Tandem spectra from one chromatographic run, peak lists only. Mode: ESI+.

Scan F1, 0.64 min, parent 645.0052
mz;abundance
250.9776;15.3
261.9991;18.2
264.8966;19.7
275.0022;16.8
277.0377;12.4
290.8350;23.4
335.1917;19.0
394.9733;12.4
425.4008;21.9
508.7688;19.7
518.0139;13.1
546.9435;19.0
550.9305;13.1
558.0375;19.0
571.4650;16.8
578.7586;21.9
587.9589;27.7
597.2436;21.2
603.0139;13.9
604.9774;19.7
622.0258;18.2
642.0236;40.1
645.0144;100.0

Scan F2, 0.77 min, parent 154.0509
mz;abundance
95.0476;6.8
108.0455;8.9
111.0609;5.5
113.9634;5.8
131.0495;9.5
136.0435;8.9
137.0616;6.5
146.9995;6.5
154.0522;100.0

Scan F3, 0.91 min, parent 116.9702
mz;abundance
74.9303;44.7
103.9567;91.4
105.0400;70.2
116.9691;100.0

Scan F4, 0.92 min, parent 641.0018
mz;abundance
250.8583;46.0
311.0022;56.0
340.2182;46.0
370.1234;50.0
378.8922;42.0
468.9387;100.0
540.0128;52.0
560.7823;36.0
567.5620;56.0
572.7720;34.0
602.0286;78.0
602.1240;90.0
609.1370;34.0
618.7766;54.0
623.1356;50.0

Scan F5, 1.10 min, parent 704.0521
mz;abundance
80.9472;7.2
84.9078;5.8
395.8096;7.5
419.2005;6.6
440.3148;7.5
559.9174;4.9
602.0106;10.4
607.4420;6.9
616.8931;6.9
642.0054;9.5
644.0113;100.0
644.2864;4.6
645.0151;24.3
658.9976;5.8
665.3473;4.6
688.9353;4.9

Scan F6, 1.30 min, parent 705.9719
mz;abundance
83.0210;5.8
87.0903;10.0
187.0605;8.2
220.9756;9.1
477.7585;10.6
535.7033;8.8
546.8685;6.4
566.0912;5.8
599.0957;4.9
615.8965;8.8
622.0217;6.1
630.9377;5.2
630.9899;11.5
643.9353;5.8
644.0063;100.0
645.0244;17.0
646.0245;13.1
650.1058;9.1
657.9734;5.2
662.8580;6.4
665.2249;7.0
665.9669;5.5
689.9904;8.2
705.9805;24.0

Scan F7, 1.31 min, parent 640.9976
mz;abundance
169.8961;59.4
263.2854;83.7
368.0236;43.3
372.1278;64.8
397.7819;45.9
491.6962;54.0
517.7425;100.0
521.8836;70.2
540.0024;43.3
568.3538;89.2
582.7973;64.8
584.0891;91.9
598.1257;51.3
602.0296;100.0
603.0236;59.4
603.2330;81.1
619.9374;48.7

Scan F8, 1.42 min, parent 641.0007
mz;abundance
226.9517;55.2
240.9179;37.9
253.8789;39.6
309.9357;50.0
313.8107;32.8
355.1477;27.6
371.0368;36.2
386.8655;39.6
397.9649;44.8
436.7492;48.3
462.7137;50.0
537.8565;44.8
550.8907;34.5
579.8278;48.3
591.8712;41.4
593.8486;37.9
602.0241;100.0
619.9702;39.6
622.0308;50.0
631.0143;51.7

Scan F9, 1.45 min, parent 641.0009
mz;abundance
82.9443;25.0
296.8466;21.4
317.8813;22.6
323.2344;27.4
323.2549;31.0
371.9719;34.5
408.9756;39.3
412.9576;22.6
426.9530;32.2
485.2387;36.9
497.9985;34.5
502.4415;35.7
518.7717;36.9
528.1614;32.2
531.6923;22.6
534.4630;36.9
536.4615;19.0
546.1251;42.8
583.3962;39.3
586.2278;40.5
602.0490;57.1
612.8544;23.8
624.8992;20.2
641.0079;100.0

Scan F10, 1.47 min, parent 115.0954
mz;abundance
74.9380;100.0
115.0984;42.6

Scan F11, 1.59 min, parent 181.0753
mz;abundance
88.9512;7.9
95.9740;6.7
96.0462;6.7
113.9631;9.3
124.0575;13.4
134.9459;5.0
141.9574;7.3
145.9159;9.6
145.9305;7.3
159.9677;5.5
181.0729;100.0

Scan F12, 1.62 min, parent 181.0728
mz;abundance
97.9647;8.9
113.9643;15.2
124.0259;6.6
124.0532;23.8
126.0588;8.3
141.9597;13.2
160.0593;7.6
162.0999;7.9
168.0128;5.3
181.0731;100.0

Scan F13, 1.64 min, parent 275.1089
mz;abundance
128.0680;9.2
140.0578;6.6
185.1088;7.3
196.1434;5.2
220.9619;7.9
231.1174;4.7
231.8522;8.4
232.9230;5.2
236.8627;5.0
250.9469;6.3
252.9502;7.9
269.8628;7.3
275.1107;100.0

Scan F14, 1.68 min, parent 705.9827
mz;abundance
82.9449;5.4
83.0240;10.4
208.8805;8.9
288.8743;6.6
291.0876;7.0
291.9271;8.2
361.8966;7.3
388.8465;6.6
421.1220;10.4
511.4016;7.6
528.2129;10.8
536.8065;6.0
539.1883;5.1
539.9447;12.7
582.0147;13.6
590.1094;8.2
603.0195;5.4
606.0233;7.9
622.0430;5.1
628.4370;6.3
628.7970;5.7
639.9728;8.2
642.2711;10.8
643.9551;8.2
644.0052;100.0
645.0070;11.4
678.0043;6.0
705.9754;15.8

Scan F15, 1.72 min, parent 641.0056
mz;abundance
167.9948;41.5
186.9607;53.7
193.0869;39.0
225.9997;43.9
249.9330;58.6
263.0822;73.2
270.9828;70.8
339.0611;80.5
361.2505;43.9
361.8398;73.2
394.3714;82.9
407.0482;87.8
442.2653;75.6
453.9987;56.1
455.9634;63.4
464.1707;48.8
467.8467;53.7
467.9728;75.6
490.3653;82.9
508.7883;46.4
512.9161;82.9
568.2522;58.6
602.0175;100.0
637.9839;70.8
639.4766;58.6

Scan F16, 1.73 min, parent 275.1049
mz;abundance
95.0860;100.0
170.0217;69.7
208.9436;90.9
233.1009;84.9
238.0396;72.8
257.9089;51.5
266.9169;66.6
267.8838;75.8

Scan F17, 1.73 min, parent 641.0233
mz;abundance
166.0898;79.0
255.1100;73.7
287.9390;100.0
289.1241;65.8
308.0009;84.2
390.8915;76.3
390.9180;55.3
411.1577;68.4
435.1348;52.6
436.1018;50.0
456.9905;84.2
474.8495;65.8
517.2796;89.5
520.9492;47.4
548.9102;50.0
551.9132;76.3
561.9928;55.3
588.0455;52.6
596.1055;84.2
601.2761;60.5
601.9510;47.4
602.0321;81.6
603.0210;68.4
611.1730;47.4
634.1613;89.5
639.3876;47.4

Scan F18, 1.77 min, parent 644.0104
mz;abundance
254.9237;5.7
336.9145;5.7
354.8995;6.4
356.7160;4.0
357.8484;2.9
370.9690;5.7
443.3091;4.4
446.3548;7.9
456.3213;3.7
512.7839;4.0
531.6877;5.3
531.7587;4.2
545.1638;3.5
553.5078;4.2
553.9623;3.3
573.8211;3.7
579.7790;3.8
602.0406;4.0
618.1231;4.2
627.6998;2.9
635.0657;2.9
640.3571;3.7
640.9948;13.0
644.0124;100.0

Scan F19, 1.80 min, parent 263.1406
mz;abundance
131.0508;10.2
150.9831;16.6
162.0937;7.5
234.1666;14.7
252.9520;9.1
253.9208;6.0
261.1310;100.0
263.1384;65.3

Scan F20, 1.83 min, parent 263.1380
mz;abundance
88.0378;2.6
97.0655;5.4
122.0748;3.0
154.9853;5.4
203.0688;2.6
212.9668;2.9
252.9208;2.9
254.9159;4.5
256.9612;5.5
259.8204;3.7
261.0780;3.7
261.1305;100.0
261.3062;3.9
263.1353;31.3

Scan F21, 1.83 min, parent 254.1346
mz;abundance
84.0821;5.5
87.0449;3.3
89.0612;29.2
103.0415;9.6
107.0714;2.7
119.0714;3.4
126.0127;3.4
133.0889;27.9
151.0908;4.1
163.0978;3.1
174.9905;4.5
177.0022;4.4
195.1212;3.9
198.9317;5.6
212.1300;3.0
237.1861;2.5
239.1512;100.0
246.0635;2.8
247.9589;5.3

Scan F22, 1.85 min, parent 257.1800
mz;abundance
89.0605;25.7
107.0724;1.4
109.0985;1.9
120.9120;1.9
123.1195;1.5
130.0591;1.9
133.0883;18.0
134.0910;3.7
142.0350;1.4
150.0182;1.4
151.0958;5.0
152.0996;1.6
162.0434;1.4
177.1107;7.7
195.1119;1.2
237.9089;1.9
238.2646;1.8
239.1002;1.8
239.1499;100.0
240.1538;18.2
241.1512;2.1

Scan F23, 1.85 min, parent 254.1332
mz;abundance
87.0443;2.7
89.0603;17.9
90.0632;2.3
103.0408;9.6
107.0689;4.2
121.0873;6.6
131.0700;2.3
133.0869;29.0
143.0750;1.8
147.0684;2.0
177.1115;12.2
183.9116;2.0
188.9849;1.8
195.1221;7.3
198.9246;2.0
207.1215;16.0
210.0682;2.2
210.7793;4.6
212.9438;2.5
235.1083;2.3
239.1037;3.3
239.1487;100.0

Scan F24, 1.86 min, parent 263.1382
mz;abundance
167.0489;2.8
239.9264;3.9
253.0081;3.9
261.1312;100.0
263.1369;29.4

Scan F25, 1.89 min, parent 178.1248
mz;abundance
119.0492;39.3
123.0259;8.6
132.9583;8.6
168.0274;12.5
173.9936;10.9
178.1218;100.0

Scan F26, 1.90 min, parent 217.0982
mz;abundance
109.0990;36.9
119.0508;52.3
161.1023;63.1
164.0793;53.9
173.1398;40.0
183.0200;35.4
189.9740;35.4
191.0195;40.0
197.0816;100.0

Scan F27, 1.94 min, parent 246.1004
mz;abundance
83.0864;34.1
109.1040;38.6
124.0916;48.9
144.0797;27.3
158.1008;47.7
163.0791;37.5
178.9281;23.9
180.9929;19.3
181.9365;33.0
201.0992;27.3
208.8696;18.2
228.2127;22.7
246.1037;100.0

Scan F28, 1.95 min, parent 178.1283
mz;abundance
88.0206;28.7
119.0488;100.0
125.9684;21.7
132.9814;24.8
136.9391;22.5
136.9709;25.6
147.0797;27.1
150.0144;20.1
150.9585;17.8
155.0277;29.5
158.0008;14.0
159.0163;14.7
160.9689;24.8

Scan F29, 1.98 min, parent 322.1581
mz;abundance
99.9883;15.4
145.0760;10.8
166.0267;8.7
166.0775;10.4
176.9716;13.7
202.0828;12.9
205.9302;7.5
232.9163;14.6
233.0123;7.5
277.1002;33.7
278.0004;10.4
278.8856;7.5
284.1085;9.6
289.1108;7.5
299.0043;10.8
299.1111;16.7
303.1436;100.0
304.1412;17.1
314.0221;12.9
322.1610;25.8

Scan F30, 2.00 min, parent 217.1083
mz;abundance
114.9838;32.0
130.9988;44.0
144.0792;100.0
180.0956;68.0
199.0981;50.0

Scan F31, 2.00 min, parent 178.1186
mz;abundance
91.0530;21.9
119.0499;100.0
128.0211;41.0
128.1693;17.1
132.0049;43.8
134.0364;21.0
135.9485;29.5
136.9306;18.1
148.0929;34.3
148.9711;22.9
172.9500;22.9

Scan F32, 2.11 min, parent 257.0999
mz;abundance
89.0626;4.6
102.9702;4.6
130.9380;3.5
133.0889;4.2
175.0366;10.4
203.0257;7.3
205.0276;5.8
224.9321;6.0
231.9478;6.2
236.0921;6.4
239.1439;5.4
253.0134;4.6
257.0981;100.0

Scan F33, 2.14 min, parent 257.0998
mz;abundance
84.9595;4.0
97.9909;7.9
133.0690;6.1
137.0301;3.4
158.9275;8.8
167.0339;3.8
175.9110;3.6
177.0836;5.4
196.0743;8.0
223.2057;3.4
234.9469;4.8
239.1422;6.1
241.0384;5.0
248.9622;5.0
252.8966;3.4
257.1001;100.0

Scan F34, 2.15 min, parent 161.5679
mz;abundance
84.9573;16.9
113.0376;29.6
126.0428;90.9
128.0406;26.8
139.0537;100.0
139.9801;20.4
141.1177;17.6
145.0182;78.9
146.9610;13.4
148.0578;39.4
149.0138;17.6
155.9639;16.9
160.0584;30.3

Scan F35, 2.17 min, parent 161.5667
mz;abundance
107.0909;8.5
117.0398;8.5
120.0057;12.6
126.0449;100.0
130.0481;11.1
134.0212;10.4
136.9973;8.5
138.0280;7.8
139.0555;46.3
139.9813;10.7
140.0531;17.0
145.0152;11.9
148.0352;13.3
148.0582;60.7
150.0475;14.8
152.1372;14.4

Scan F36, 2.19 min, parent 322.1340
mz;abundance
94.0641;4.7
110.0622;5.9
120.0877;3.0
132.0505;2.7
160.9267;3.0
163.0223;3.9
171.0351;4.0
172.9424;3.6
183.0912;2.8
189.0402;4.3
193.0906;2.4
206.9277;2.8
221.0837;3.1
225.0633;2.1
233.9745;3.6
252.0872;3.5
257.1772;3.8
261.1283;3.0
262.1342;9.9
263.1072;2.1
263.1332;3.2
265.2516;2.6
265.9710;3.1
319.1379;2.6
320.1402;100.0
322.1373;5.8

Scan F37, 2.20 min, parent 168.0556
mz;abundance
84.9622;17.9
102.9725;29.5
114.9723;7.0
116.9694;5.8
126.0453;7.0
139.0560;22.5
143.9968;13.1
144.9614;10.3
145.0152;7.6
145.9626;10.3
149.0256;8.8
168.0555;100.0

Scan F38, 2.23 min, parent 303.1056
mz;abundance
81.0706;26.3
129.0733;15.4
137.0593;11.4
153.0561;7.0
153.9607;10.1
191.0797;7.9
193.0625;14.5
196.0764;9.6
197.2300;8.3
200.0735;21.5
209.8797;8.3
218.0563;10.1
227.1981;14.0
243.1614;11.4
253.0381;10.5
253.9493;7.5
259.0811;8.8
274.8871;7.9
281.0569;11.4
284.1316;8.8
284.1710;11.4
285.1833;10.5
301.2228;7.0
303.1063;100.0

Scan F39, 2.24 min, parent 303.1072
mz;abundance
79.0218;6.5
99.9902;7.9
126.0581;8.2
133.1039;9.6
147.0923;9.6
153.0469;6.5
163.1465;9.3
172.0880;10.0
183.0423;7.2
187.0576;6.5
188.0732;8.9
192.8897;6.9
214.9764;8.2
215.0550;11.0
217.0816;10.7
221.0182;6.2
239.0110;8.6
245.0110;7.6
254.9116;14.1
255.1548;6.9
255.2196;7.9
259.0716;8.9
275.1161;8.9
278.2441;6.9
279.9638;11.3
279.9900;7.2
284.1833;30.2
285.1770;9.3
285.8669;5.5
292.0777;11.3
298.8826;9.6
299.8695;7.9
301.2320;8.2
303.1058;100.0

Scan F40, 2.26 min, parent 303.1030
mz;abundance
111.0440;27.4
131.0483;28.4
155.0880;20.0
170.0810;26.3
174.0461;21.1
190.8811;22.1
193.1378;20.0
203.0064;17.9
209.0784;28.4
222.8844;32.6
231.0747;26.3
231.1140;28.4
241.8870;35.8
242.0451;34.7
245.0833;38.9
259.0108;22.1
275.0571;30.5
283.1437;16.8
284.0817;22.1
300.0084;24.2
303.1069;100.0

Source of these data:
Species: Homo sapiens
Acquired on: maXis
Study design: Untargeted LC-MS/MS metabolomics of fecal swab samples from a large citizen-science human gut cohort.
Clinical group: healthy
Material: feces
Extract: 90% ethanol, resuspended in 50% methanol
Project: AmericanGut3K dataset
